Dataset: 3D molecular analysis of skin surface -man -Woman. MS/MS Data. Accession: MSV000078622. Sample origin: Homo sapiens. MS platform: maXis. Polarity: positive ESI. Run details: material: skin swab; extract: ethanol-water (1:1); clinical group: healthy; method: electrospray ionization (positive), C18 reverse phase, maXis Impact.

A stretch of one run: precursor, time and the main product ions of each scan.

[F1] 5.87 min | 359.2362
m/z (Th) | Relative intensity
130.9959 | 41
149.0559 | 36
161.8684 | 39
194.0005 | 38
246.0157 | 43
250.0877 | 34
271.0309 | 33
305.2576 | 50
313.1955 | 32
359.2359 | 100

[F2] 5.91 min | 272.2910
m/z (Th) | Relative intensity
96.0208 | 11
142.9759 | 10
156.9479 | 11
158.0520 | 12
159.0595 | 13
204.0829 | 17
221.9738 | 16
264.7173 | 10
270.3140 | 24
272.2948 | 100

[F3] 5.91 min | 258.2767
m/z (Th) | Relative intensity
123.0755 | 63
163.9767 | 100
175.0956 | 60
187.2376 | 55
214.1211 | 78
216.1441 | 57
217.0815 | 54
237.0697 | 51
241.1539 | 72
256.1957 | 57

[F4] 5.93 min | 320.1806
m/z (Th) | Relative intensity
99.0400 | 11
130.0816 | 10
135.0566 | 9
146.8936 | 11
230.0407 | 10
242.0729 | 11
276.1201 | 10
318.2098 | 9
318.3271 | 21
320.1826 | 100

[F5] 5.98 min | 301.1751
m/z (Th) | Relative intensity
174.2094 | 8
179.1086 | 11
218.0918 | 7
254.0058 | 10
261.0742 | 8
279.0915 | 9
284.2960 | 8
299.1334 | 8
299.2573 | 8
301.1768 | 100

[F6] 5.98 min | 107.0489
m/z (Th) | Relative intensity
89.7454 | 22
107.0486 | 100

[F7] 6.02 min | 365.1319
m/z (Th) | Relative intensity
143.1142 | 8
153.1120 | 7
217.8480 | 6
257.2454 | 7
304.8857 | 6
307.1488 | 7
321.2370 | 6
362.1927 | 6
363.1833 | 7
365.1355 | 100

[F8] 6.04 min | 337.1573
m/z (Th) | Relative intensity
141.1140 | 47
158.9669 | 50
169.0338 | 44
220.9494 | 59
252.1694 | 36
265.1746 | 32
270.9785 | 41
273.1847 | 64
299.1714 | 41
335.1946 | 100

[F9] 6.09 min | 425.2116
m/z (Th) | Relative intensity
235.1367 | 12
237.1431 | 30
261.1187 | 30
311.7100 | 17
323.1493 | 26
339.2708 | 21
345.9092 | 25
370.1747 | 43
386.3195 | 24
425.2122 | 100

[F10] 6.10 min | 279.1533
m/z (Th) | Relative intensity
149.0216 | 100
158.9691 | 49
196.0375 | 48
198.1051 | 60
199.9274 | 49
207.0536 | 61
219.0626 | 47
222.9743 | 48
267.2720 | 67
277.1726 | 76

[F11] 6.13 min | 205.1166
m/z (Th) | Relative intensity
196.1326 | 100

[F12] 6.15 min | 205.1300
m/z (Th) | Relative intensity
150.9964 | 37
178.1226 | 48
179.1273 | 31
203.0496 | 22
205.1294 | 100

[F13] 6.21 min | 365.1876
m/z (Th) | Relative intensity
189.8888 | 13
201.7694 | 11
253.0692 | 13
271.0600 | 11
297.9639 | 15
347.2324 | 12
354.1726 | 11
360.1647 | 11
363.1545 | 11
365.1914 | 100

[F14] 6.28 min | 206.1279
m/z (Th) | Relative intensity
186.9517 | 88
187.1422 | 100
193.0807 | 85
196.1293 | 56
198.9856 | 88
204.1340 | 90

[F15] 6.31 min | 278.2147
m/z (Th) | Relative intensity
119.9079 | 42
211.9919 | 37
219.0600 | 48
233.0817 | 52
241.9957 | 100
261.1901 | 62

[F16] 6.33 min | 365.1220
m/z (Th) | Relative intensity
164.9929 | 100
171.0192 | 67
226.9150 | 82
266.8918 | 84
322.3848 | 96
346.2247 | 86
349.2422 | 76
360.7773 | 73
363.1174 | 84
363.3014 | 94

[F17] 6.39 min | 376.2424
m/z (Th) | Relative intensity
240.8334 | 16
263.1403 | 32
267.1656 | 19
308.0744 | 20
336.8533 | 19
336.8898 | 19
351.7469 | 18
361.1297 | 16
374.1465 | 23
376.2476 | 100

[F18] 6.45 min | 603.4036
m/z (Th) | Relative intensity
295.0611 | 29
326.3707 | 41
337.0971 | 32
365.1187 | 31
365.1491 | 44
379.9193 | 27
485.0012 | 28
531.4842 | 28
561.3696 | 36
603.4059 | 100

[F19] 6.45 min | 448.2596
m/z (Th) | Relative intensity
135.1144 | 85
173.1260 | 79
180.1382 | 100
207.1454 | 79
235.1371 | 60
317.1172 | 77
339.0110 | 72
367.8812 | 98
426.2376 | 89
442.1880 | 89

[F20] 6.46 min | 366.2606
m/z (Th) | Relative intensity
226.8699 | 61
270.9749 | 55
313.8647 | 84
316.3414 | 75
319.2687 | 87
325.2606 | 100
327.1947 | 80
353.2145 | 68
364.2179 | 71
364.2444 | 66

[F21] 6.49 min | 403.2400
m/z (Th) | Relative intensity
157.0152 | 72
227.0256 | 66
227.0885 | 38
270.9812 | 46
283.2592 | 100
284.2755 | 69
304.1626 | 46
342.0924 | 41
343.3636 | 69
401.3364 | 49

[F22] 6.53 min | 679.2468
m/z (Th) | Relative intensity
162.0964 | 36
264.1870 | 36
289.9655 | 28
309.9457 | 31
337.1034 | 68
365.1359 | 100
479.5468 | 28
542.9252 | 34
619.6136 | 36
631.8713 | 32

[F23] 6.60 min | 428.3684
m/z (Th) | Relative intensity
134.0642 | 40
138.1018 | 36
145.0161 | 39
157.0383 | 39
177.1725 | 38
226.9485 | 40
263.1501 | 35
335.9152 | 42
426.2101 | 40
428.3694 | 100

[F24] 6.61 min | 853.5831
m/z (Th) | Relative intensity
135.0131 | 34
135.0501 | 35
209.9283 | 30
485.7964 | 36
610.0996 | 40
668.8256 | 30
693.9447 | 35
747.3447 | 48
814.3769 | 31
853.5813 | 100

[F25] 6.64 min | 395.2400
m/z (Th) | Relative intensity
98.0995 | 80
153.0604 | 74
162.9389 | 76
266.2617 | 100
336.9041 | 66
342.8411 | 76
350.2923 | 82
376.0736 | 78
393.2090 | 94
393.2406 | 64

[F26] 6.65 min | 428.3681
m/z (Th) | Relative intensity
224.1800 | 11
224.9555 | 10
226.9586 | 11
295.8791 | 12
381.0883 | 10
409.4038 | 11
410.9518 | 11
425.2237 | 10
426.2234 | 11
428.3713 | 100

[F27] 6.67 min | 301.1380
m/z (Th) | Relative intensity
166.9750 | 22
216.9703 | 21
241.0273 | 18
245.0704 | 20
258.2549 | 18
259.2474 | 19
261.0901 | 25
279.0515 | 24
281.2101 | 18
301.1353 | 100

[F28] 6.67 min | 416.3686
m/z (Th) | Relative intensity
236.2188 | 12
297.2790 | 27
298.3111 | 20
299.2778 | 12
302.1460 | 22
393.2438 | 13
396.2531 | 13
396.3482 | 13
414.3070 | 14
416.3682 | 100

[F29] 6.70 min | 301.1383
m/z (Th) | Relative intensity
151.1087 | 10
196.0181 | 6
227.1096 | 5
245.0706 | 10
257.2514 | 5
258.2516 | 9
261.1801 | 9
264.1866 | 6
299.1523 | 6
301.1408 | 100

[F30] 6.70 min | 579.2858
m/z (Th) | Relative intensity
134.9016 | 41
135.0542 | 35
300.1667 | 33
300.1909 | 30
301.1415 | 100
301.2194 | 34
365.1337 | 30
367.2094 | 32
385.3698 | 28
577.3284 | 30

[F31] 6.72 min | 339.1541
m/z (Th) | Relative intensity
142.9355 | 31
167.0778 | 38
226.2107 | 38
301.1434 | 48
305.7025 | 33
319.1974 | 29
320.3185 | 43
337.1018 | 75
337.1956 | 27
339.1552 | 100

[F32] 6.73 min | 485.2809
m/z (Th) | Relative intensity
265.1645 | 96
270.2839 | 72
340.1626 | 61
357.2733 | 60
401.1611 | 63
427.2118 | 60
438.2539 | 75
446.8373 | 89
482.8162 | 100
485.2801 | 100

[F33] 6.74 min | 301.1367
m/z (Th) | Relative intensity
141.0853 | 25
143.0996 | 33
169.0826 | 25
196.1015 | 29
202.9895 | 27
219.0594 | 39
233.0720 | 25
250.9534 | 36
259.2470 | 34
301.1404 | 100

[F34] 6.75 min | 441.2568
m/z (Th) | Relative intensity
83.8840 | 35
135.0495 | 34
172.0406 | 43
231.0043 | 35
249.1405 | 33
333.1615 | 34
418.6526 | 37
438.2827 | 32
438.7911 | 39
441.2581 | 100

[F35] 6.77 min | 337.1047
m/z (Th) | Relative intensity
150.0975 | 10
194.0835 | 12
219.8706 | 13
234.7679 | 10
295.0576 | 11
298.9233 | 10
303.3026 | 11
321.2099 | 9
335.2652 | 11
337.1048 | 100

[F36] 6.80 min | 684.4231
m/z (Th) | Relative intensity
127.0375 | 88
259.1164 | 58
267.8651 | 58
290.9731 | 74
303.1492 | 64
304.1564 | 80
326.8100 | 55
476.3270 | 57
500.7274 | 65
598.3373 | 100

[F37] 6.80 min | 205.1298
m/z (Th) | Relative intensity
135.0892 | 40
137.0930 | 25
151.1016 | 32
166.9881 | 43
186.0063 | 36
205.1272 | 100

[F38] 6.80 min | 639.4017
m/z (Th) | Relative intensity
98.0404 | 19
144.9272 | 24
288.9226 | 20
338.1143 | 24
360.9325 | 23
376.2085 | 23
425.2115 | 24
436.8184 | 26
552.2871 | 26
639.4069 | 100

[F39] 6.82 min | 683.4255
m/z (Th) | Relative intensity
135.0011 | 69
171.0659 | 68
215.0834 | 63
289.1185 | 69
292.1962 | 84
391.2035 | 68
419.2358 | 71
597.3224 | 100
600.3099 | 63
639.0656 | 74

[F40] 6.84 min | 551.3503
m/z (Th) | Relative intensity
91.9287 | 89
132.8841 | 77
137.0554 | 98
142.0588 | 94
243.1175 | 72
345.8947 | 96
348.8847 | 98
351.8988 | 87
466.2542 | 100
476.8910 | 85

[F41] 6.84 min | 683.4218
m/z (Th) | Relative intensity
128.9535 | 17
171.0632 | 15
243.9468 | 16
270.9714 | 21
337.1152 | 19
435.2175 | 17
597.2947 | 17
597.8737 | 16
619.1223 | 18
683.4314 | 100

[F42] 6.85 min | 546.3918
m/z (Th) | Relative intensity
196.1016 | 27
255.0852 | 23
301.9106 | 20
413.9099 | 23
435.1843 | 20
462.1846 | 19
475.1149 | 23
534.4062 | 20
543.2908 | 20
546.3954 | 100

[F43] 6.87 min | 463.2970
m/z (Th) | Relative intensity
111.0481 | 33
170.9669 | 21
294.9583 | 27
311.1693 | 21
329.2245 | 22
329.2570 | 22
377.2044 | 23
378.9653 | 21
436.3892 | 22
463.2990 | 100

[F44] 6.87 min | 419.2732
m/z (Th) | Relative intensity
198.0127 | 22
237.1004 | 16
307.2495 | 21
328.2393 | 15
358.1277 | 19
371.0946 | 21
409.0126 | 24
416.3728 | 27
417.3752 | 15
419.2742 | 100

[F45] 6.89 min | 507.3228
m/z (Th) | Relative intensity
105.0387 | 20
111.0416 | 26
251.9099 | 17
264.9279 | 21
325.9141 | 17
425.2107 | 19
463.9021 | 17
467.1701 | 17
505.2752 | 17
507.3255 | 100

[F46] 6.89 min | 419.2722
m/z (Th) | Relative intensity
188.9602 | 42
227.2867 | 32
307.2530 | 50
311.2923 | 46
312.3009 | 36
377.0383 | 43
415.4460 | 47
416.3585 | 72
416.4527 | 40
417.3797 | 100

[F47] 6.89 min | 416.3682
m/z (Th) | Relative intensity
82.9697 | 17
114.0922 | 44
115.8689 | 17
132.1044 | 19
155.1379 | 17
225.2598 | 17
291.1287 | 17
312.3783 | 15
346.2169 | 18
416.3694 | 100

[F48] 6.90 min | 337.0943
m/z (Th) | Relative intensity
109.1331 | 63
120.0778 | 63
151.1478 | 100
196.7963 | 66
210.1122 | 71
240.2245 | 64
252.8205 | 71
303.3025 | 91
335.1921 | 82
335.2213 | 87

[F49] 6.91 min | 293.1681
m/z (Th) | Relative intensity
158.9617 | 18
165.0925 | 16
181.0446 | 20
195.1274 | 16
208.0947 | 21
217.9917 | 18
250.2070 | 16
273.2173 | 16
291.2274 | 14
293.1718 | 100

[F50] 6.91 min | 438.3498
m/z (Th) | Relative intensity
141.0642 | 26
233.0724 | 27
239.8977 | 30
290.6977 | 4
335.1558 | 22
339.3373 | 19
370.0795 | 26
393.2359 | 28
438.3558 | 100

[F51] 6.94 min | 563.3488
m/z (Th) | Relative intensity
226.9508 | 14
227.9534 | 16
282.3527 | 18
293.1724 | 100
294.1797 | 29
327.1838 | 16
374.8888 | 16
397.0498 | 14
561.3601 | 14
561.6337 | 16

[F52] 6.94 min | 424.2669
m/z (Th) | Relative intensity
182.1150 | 21
243.1393 | 25
257.0568 | 25
288.9193 | 24
331.2140 | 23
354.9002 | 22
359.8362 | 24
380.0007 | 27
413.7886 | 24
424.2651 | 100

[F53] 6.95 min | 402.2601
m/z (Th) | Relative intensity
136.0020 | 68
259.1448 | 49
283.2531 | 65
293.1770 | 100
305.9636 | 72
354.3413 | 69
382.3466 | 61
392.2773 | 49
397.4505 | 49
402.2558 | 99

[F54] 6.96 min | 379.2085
m/z (Th) | Relative intensity
210.1442 | 8
239.1094 | 24
267.1195 | 18
293.1771 | 20
334.9193 | 18
339.9428 | 9
341.2321 | 23
377.1895 | 27
377.2204 | 18
379.2035 | 100

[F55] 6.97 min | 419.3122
m/z (Th) | Relative intensity
133.1161 | 66
246.9281 | 66
249.8831 | 68
283.1361 | 70
383.3296 | 72
407.3564 | 94
410.9315 | 77
416.3613 | 100
416.3883 | 74
417.2131 | 74

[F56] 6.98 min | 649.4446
m/z (Th) | Relative intensity
184.0677 | 18
240.0644 | 13
300.2946 | 18
329.1816 | 17
337.1047 | 16
338.1250 | 20
401.0021 | 19
443.9143 | 17
556.7158 | 18
649.4504 | 100

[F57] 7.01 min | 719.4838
m/z (Th) | Relative intensity
279.1112 | 32
337.1007 | 33
621.8790 | 39
655.4766 | 34
674.3475 | 36
682.6998 | 37
700.2325 | 42
711.3525 | 33
717.3637 | 34
719.4878 | 100

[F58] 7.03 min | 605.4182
m/z (Th) | Relative intensity
200.9535 | 22
271.2931 | 20
284.7797 | 31
336.9221 | 15
413.9430 | 23
449.2689 | 15
468.1695 | 16
469.0829 | 18
566.4039 | 16
605.4191 | 100

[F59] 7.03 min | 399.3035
m/z (Th) | Relative intensity
169.1943 | 66
283.9775 | 100
307.6688 | 78
332.9481 | 47
336.3342 | 57
345.8954 | 47
346.3138 | 69
361.9503 | 53
397.2884 | 50

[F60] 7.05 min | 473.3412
m/z (Th) | Relative intensity
121.0660 | 9
166.1277 | 9
225.0782 | 12
226.9483 | 9
254.8634 | 8
299.1443 | 9
406.9715 | 8
412.3778 | 11
471.3191 | 9
473.3439 | 100

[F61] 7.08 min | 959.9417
m/z (Th) | Relative intensity
318.9667 | 100
371.0223 | 79
467.2267 | 75
486.7477 | 89
528.1631 | 83
757.4156 | 74
844.9708 | 75
862.3466 | 75
869.5272 | 74
957.5608 | 79

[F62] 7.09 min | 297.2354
m/z (Th) | Relative intensity
217.0555 | 6
226.9480 | 10
245.1859 | 21
257.1496 | 6
257.2581 | 17
263.7439 | 6
264.8116 | 24
283.1797 | 30
285.7073 | 17
297.2360 | 100

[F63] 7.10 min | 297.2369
m/z (Th) | Relative intensity
214.9229 | 81
250.9316 | 83
254.2467 | 95
257.2545 | 79
275.2574 | 100
281.2534 | 95
295.1431 | 60

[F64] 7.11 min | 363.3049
m/z (Th) | Relative intensity
117.0675 | 72
164.0697 | 100
195.1135 | 74
201.0548 | 85
201.1846 | 77
241.2065 | 87
259.2441 | 94
298.1666 | 94
335.8813 | 79
361.2084 | 94

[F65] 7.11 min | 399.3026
m/z (Th) | Relative intensity
132.9943 | 65
190.9215 | 45
243.8070 | 39
308.2482 | 38
311.2834 | 100
312.2874 | 49
330.9061 | 44
344.1277 | 54
379.2484 | 55
396.7603 | 54

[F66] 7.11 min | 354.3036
m/z (Th) | Relative intensity
123.1153 | 46
200.0316 | 65
251.2123 | 56
281.1667 | 39
312.2236 | 44
331.3063 | 100
332.3196 | 49
334.1545 | 51
334.2491 | 46
351.3018 | 44

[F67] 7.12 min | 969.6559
m/z (Th) | Relative intensity
159.9696 | 79
300.9192 | 73
306.1378 | 75
337.2069 | 85
369.1995 | 75
479.1935 | 100
634.8563 | 77
663.1019 | 83
829.8228 | 79
944.0587 | 92

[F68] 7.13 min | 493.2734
m/z (Th) | Relative intensity
98.0383 | 43
151.0795 | 36
300.8915 | 29
328.2072 | 43
381.1619 | 34
390.2696 | 33
415.2679 | 28
433.2561 | 39
490.8266 | 30
493.2723 | 100

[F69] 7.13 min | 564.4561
m/z (Th) | Relative intensity
226.9539 | 23
244.2580 | 23
259.0777 | 29
270.2752 | 73
271.2772 | 33
363.8496 | 25
526.5540 | 25
561.3505 | 27
561.3636 | 24
564.4617 | 100

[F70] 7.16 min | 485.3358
m/z (Th) | Relative intensity
215.1390 | 77
216.9176 | 62
223.0935 | 71
307.1208 | 72
322.3025 | 62
389.2559 | 100
420.9004 | 61
436.8888 | 74
476.2918 | 64
485.3390 | 80

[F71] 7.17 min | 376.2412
m/z (Th) | Relative intensity
115.0902 | 8
158.9698 | 12
195.1188 | 7
237.9960 | 8
253.9038 | 8
267.1937 | 10
283.8593 | 9
292.2842 | 8
333.9395 | 7
376.2448 | 100

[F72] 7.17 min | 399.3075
m/z (Th) | Relative intensity
128.9557 | 47
180.9750 | 27
248.1582 | 55
266.9628 | 32
284.2988 | 12
311.3005 | 43
360.8672 | 36
397.2278 | 32
397.3230 | 8
399.3026 | 100

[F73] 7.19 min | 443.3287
m/z (Th) | Relative intensity
226.9474 | 76
238.9518 | 73
250.8965 | 75
260.9257 | 62
356.8365 | 100
376.8754 | 71
377.2117 | 80
394.0921 | 64
406.7169 | 93
441.1809 | 87

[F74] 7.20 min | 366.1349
m/z (Th) | Relative intensity
200.9049 | 10
278.9146 | 36
283.1521 | 32
300.8529 | 30
307.1479 | 22
311.0531 | 21
328.7404 | 8
366.1363 | 100

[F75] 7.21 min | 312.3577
m/z (Th) | Relative intensity
86.0933 | 67
107.9657 | 47
142.8974 | 53
159.1122 | 74
245.2355 | 75
258.8564 | 88
261.8335 | 77
267.1550 | 100
270.0581 | 72
272.1391 | 60

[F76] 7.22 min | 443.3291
m/z (Th) | Relative intensity
156.9380 | 12
210.1179 | 18
248.9052 | 13
287.8372 | 17
343.2716 | 13
372.8759 | 16
413.1935 | 18
428.1915 | 15
441.2466 | 12
443.3333 | 100

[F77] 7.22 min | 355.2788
m/z (Th) | Relative intensity
103.0088 | 27
119.0028 | 47
147.0819 | 30
217.0816 | 29
220.0388 | 32
248.9021 | 32
295.2798 | 30
331.3080 | 37
332.3002 | 34
355.2798 | 100

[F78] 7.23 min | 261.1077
m/z (Th) | Relative intensity
135.0473 | 43
147.0408 | 91
178.9779 | 75
191.8494 | 14
231.1710 | 64
259.1095 | 100

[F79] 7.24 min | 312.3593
m/z (Th) | Relative intensity
91.8963 | 12
135.0497 | 9
135.9696 | 11
152.0523 | 13
156.8932 | 10
160.0250 | 9
229.9079 | 9
248.1493 | 11
297.2259 | 12
312.3577 | 100

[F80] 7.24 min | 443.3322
m/z (Th) | Relative intensity
251.1147 | 28
296.2590 | 48
383.3294 | 22
385.1787 | 38
397.2405 | 25
418.8530 | 21
437.2216 | 36
441.1884 | 12
441.2846 | 35
443.3289 | 100

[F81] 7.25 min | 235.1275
m/z (Th) | Relative intensity
121.0373 | 24
195.1664 | 29
209.7778 | 17
233.0793 | 58
233.1697 | 28
235.1313 | 100

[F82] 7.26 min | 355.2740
m/z (Th) | Relative intensity
101.9510 | 17
107.9720 | 28
220.9375 | 20
233.0421 | 23
295.2775 | 38
313.2094 | 18
331.3019 | 27
333.3025 | 25
353.4355 | 18
355.2751 | 100

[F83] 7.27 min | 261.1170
m/z (Th) | Relative intensity
133.0564 | 82
150.9866 | 86
187.1399 | 36
215.1069 | 100
219.1630 | 71
239.0047 | 68
242.1567 | 84
259.0233 | 34
259.1322 | 61
261.1167 | 61

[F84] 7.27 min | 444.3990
m/z (Th) | Relative intensity
144.9558 | 44
171.1337 | 71
226.9438 | 97
234.0733 | 49
325.2954 | 63
325.3254 | 71
326.3134 | 56
355.1776 | 58
405.3262 | 100
441.3014 | 64

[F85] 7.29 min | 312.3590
m/z (Th) | Relative intensity
224.0159 | 12
242.2247 | 12
255.2157 | 13
261.1352 | 12
287.0241 | 12
294.0705 | 14
300.7362 | 15
303.9305 | 14
307.9793 | 13
312.3622 | 100

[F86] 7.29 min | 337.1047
m/z (Th) | Relative intensity
84.1030 | 12
220.8723 | 13
221.1090 | 16
222.1579 | 12
285.9562 | 13
291.0882 | 21
301.1160 | 9
337.1020 | 100

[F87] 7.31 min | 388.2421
m/z (Th) | Relative intensity
158.0498 | 7
167.0292 | 6
195.1305 | 7
212.1254 | 12
216.1007 | 6
303.2164 | 6
305.9571 | 6
340.0164 | 6
386.2032 | 8
388.2456 | 100

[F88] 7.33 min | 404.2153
m/z (Th) | Relative intensity
191.9190 | 20
244.0409 | 36
280.7305 | 16
292.9529 | 20
325.2687 | 59
334.9710 | 16
349.7192 | 38
404.2190 | 100

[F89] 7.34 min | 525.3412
m/z (Th) | Relative intensity
215.1395 | 22
232.9576 | 21
268.9514 | 16
479.8921 | 16
514.3593 | 36
514.8740 | 21
522.3347 | 17
522.5913 | 24
523.3723 | 19
525.3479 | 100

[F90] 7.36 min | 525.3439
m/z (Th) | Relative intensity
152.9962 | 13
226.9659 | 17
270.2874 | 13
276.1202 | 16
451.3044 | 14
459.9286 | 14
514.3600 | 16
514.8727 | 14
522.6035 | 20
525.3464 | 100

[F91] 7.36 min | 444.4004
m/z (Th) | Relative intensity
305.1080 | 41
310.1523 | 40
311.2961 | 53
312.2977 | 54
397.8715 | 36
400.1815 | 36
409.2425 | 38
437.5047 | 37
442.3975 | 21
444.4045 | 100

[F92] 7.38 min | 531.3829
m/z (Th) | Relative intensity
135.0544 | 34
243.9378 | 36
265.8556 | 40
271.0832 | 41
466.2376 | 35
520.4474 | 31
529.3806 | 36
531.3868 | 100

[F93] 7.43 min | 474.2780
m/z (Th) | Relative intensity
149.0266 | 78
158.9693 | 91
184.8867 | 55
217.1375 | 57
217.9536 | 100
249.0247 | 53
365.1339 | 59
366.9046 | 67
440.0895 | 57
472.4033 | 81

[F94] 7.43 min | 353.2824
m/z (Th) | Relative intensity
113.1047 | 72
169.1294 | 55
189.1765 | 70
207.1541 | 77
216.9381 | 100
261.0291 | 77
278.9451 | 83
306.3015 | 59
331.2935 | 77
332.2947 | 77

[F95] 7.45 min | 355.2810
m/z (Th) | Relative intensity
145.1021 | 14
193.0812 | 18
219.8620 | 18
270.0128 | 16
313.2920 | 22
314.2917 | 13
331.2944 | 22
332.3148 | 15
353.1625 | 15
355.2804 | 100

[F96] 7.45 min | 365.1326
m/z (Th) | Relative intensity
158.9594 | 20
232.2893 | 9
243.0993 | 11
295.0546 | 14
298.8755 | 8
347.3108 | 10
350.1207 | 10
361.4166 | 8
363.2996 | 13
365.1330 | 100

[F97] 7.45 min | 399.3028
m/z (Th) | Relative intensity
246.9407 | 25
283.2635 | 31
304.9656 | 19
327.9551 | 29
357.2739 | 21
371.1490 | 29
379.3032 | 30
399.3045 | 100

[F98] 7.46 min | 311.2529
m/z (Th) | Relative intensity
309.1342 | 42
309.1684 | 29
311.2526 | 100

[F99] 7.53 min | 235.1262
m/z (Th) | Relative intensity
135.0502 | 51
150.1099 | 24
214.8939 | 23
215.9280 | 17
233.0361 | 23
233.0804 | 29
233.1182 | 13
235.1255 | 100

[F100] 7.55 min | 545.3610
m/z (Th) | Relative intensity
120.9782 | 69
157.0978 | 84
166.1070 | 100
186.1227 | 100
218.9186 | 82
227.9506 | 79
244.1584 | 92
301.9042 | 77
337.1013 | 84
480.4538 | 77

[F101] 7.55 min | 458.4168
m/z (Th) | Relative intensity
256.9614 | 28
319.8846 | 30
339.3347 | 29
340.3320 | 20
350.1430 | 26
397.2486 | 26
400.3091 | 27
450.8058 | 39
456.3503 | 47
458.4164 | 100

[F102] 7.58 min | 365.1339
m/z (Th) | Relative intensity
158.9671 | 14
165.0930 | 13
193.0649 | 15
226.9544 | 9
252.8751 | 10
302.8114 | 7
359.2749 | 13
363.2205 | 9
365.1367 | 100

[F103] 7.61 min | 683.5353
m/z (Th) | Relative intensity
174.1780 | 31
230.7721 | 34
307.8086 | 25
311.2964 | 26
312.1398 | 28
325.2755 | 29
353.2676 | 100
354.2679 | 27
354.2969 | 25
572.9694 | 23

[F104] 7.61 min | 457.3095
m/z (Th) | Relative intensity
260.8848 | 37
272.0379 | 30
385.1557 | 49
455.1310 | 14
457.3096 | 100

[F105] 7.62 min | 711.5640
m/z (Th) | Relative intensity
173.1498 | 37
226.9602 | 49
244.1370 | 37
271.1555 | 37
310.8892 | 32
353.2665 | 100
371.1568 | 39
381.2941 | 77
401.2856 | 32
410.2018 | 41

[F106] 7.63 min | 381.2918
m/z (Th) | Relative intensity
197.1176 | 29
251.8342 | 18
314.8423 | 24
341.3421 | 15
358.1807 | 15
364.2786 | 43
366.0967 | 9
379.2794 | 24
379.7835 | 11
381.2959 | 100

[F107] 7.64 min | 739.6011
m/z (Th) | Relative intensity
149.1067 | 31
226.9508 | 29
250.8340 | 35
265.0447 | 28
295.1944 | 29
381.2915 | 100
500.3839 | 42
628.0241 | 32
656.4097 | 29
736.5538 | 49

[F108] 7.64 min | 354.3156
m/z (Th) | Relative intensity
99.0626 | 39
223.1736 | 31
246.1903 | 36
261.3025 | 31
286.9398 | 36
287.2062 | 36
325.7346 | 38
331.2932 | 30
350.3214 | 35
354.3180 | 100

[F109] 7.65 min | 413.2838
m/z (Th) | Relative intensity
288.9190 | 16
347.0511 | 25
355.1400 | 34
394.4132 | 25
394.4409 | 28
397.3635 | 33
410.8668 | 22
413.2878 | 100

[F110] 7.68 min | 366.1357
m/z (Th) | Relative intensity
135.0497 | 98
226.9539 | 90
229.7631 | 82
307.2393 | 100
364.2180 | 44
366.1380 | 78

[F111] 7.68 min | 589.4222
m/z (Th) | Relative intensity
226.9539 | 33
243.9439 | 38
263.1267 | 34
377.1661 | 23
382.8229 | 26
506.1664 | 28
541.4094 | 26
543.3702 | 36
550.8702 | 40
589.4300 | 100

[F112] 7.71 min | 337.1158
m/z (Th) | Relative intensity
202.0749 | 100
313.0718 | 69
316.7202 | 52
322.0593 | 75
335.0792 | 79
335.1339 | 58
335.1894 | 77

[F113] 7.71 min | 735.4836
m/z (Th) | Relative intensity
125.0953 | 30
139.0761 | 38
226.9447 | 30
400.9260 | 36
472.9050 | 32
482.8818 | 42
655.4969 | 35
732.1686 | 35
733.4670 | 31
735.4773 | 100

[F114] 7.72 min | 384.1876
m/z (Th) | Relative intensity
148.0561 | 91
158.9588 | 71
200.8627 | 84
221.1975 | 80
324.3563 | 64
351.0441 | 88
368.3817 | 59
368.4154 | 57
371.8655 | 100
382.2882 | 84

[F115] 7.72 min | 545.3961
m/z (Th) | Relative intensity
185.0732 | 16
235.9096 | 17
252.0804 | 17
270.9778 | 30
371.9653 | 15
409.9064 | 18
417.3953 | 19
430.7733 | 15
499.1418 | 16
545.3972 | 100

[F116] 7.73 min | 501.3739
m/z (Th) | Relative intensity
135.0472 | 42
158.9590 | 27
226.9600 | 40
282.7740 | 24
337.0967 | 37
382.2151 | 28
388.8509 | 39
475.3793 | 24
480.1823 | 29
501.3757 | 100

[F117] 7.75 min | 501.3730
m/z (Th) | Relative intensity
220.9403 | 12
226.9498 | 18
239.0507 | 9
284.2624 | 11
294.9265 | 12
366.8360 | 8
457.2007 | 8
486.3567 | 12
498.6091 | 11
501.3752 | 100

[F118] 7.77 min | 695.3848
m/z (Th) | Relative intensity
269.1271 | 39
286.9063 | 31
311.2965 | 100
337.1154 | 34
369.8999 | 36
440.7288 | 31
543.1616 | 27
559.7161 | 30
611.3131 | 36
691.4391 | 33
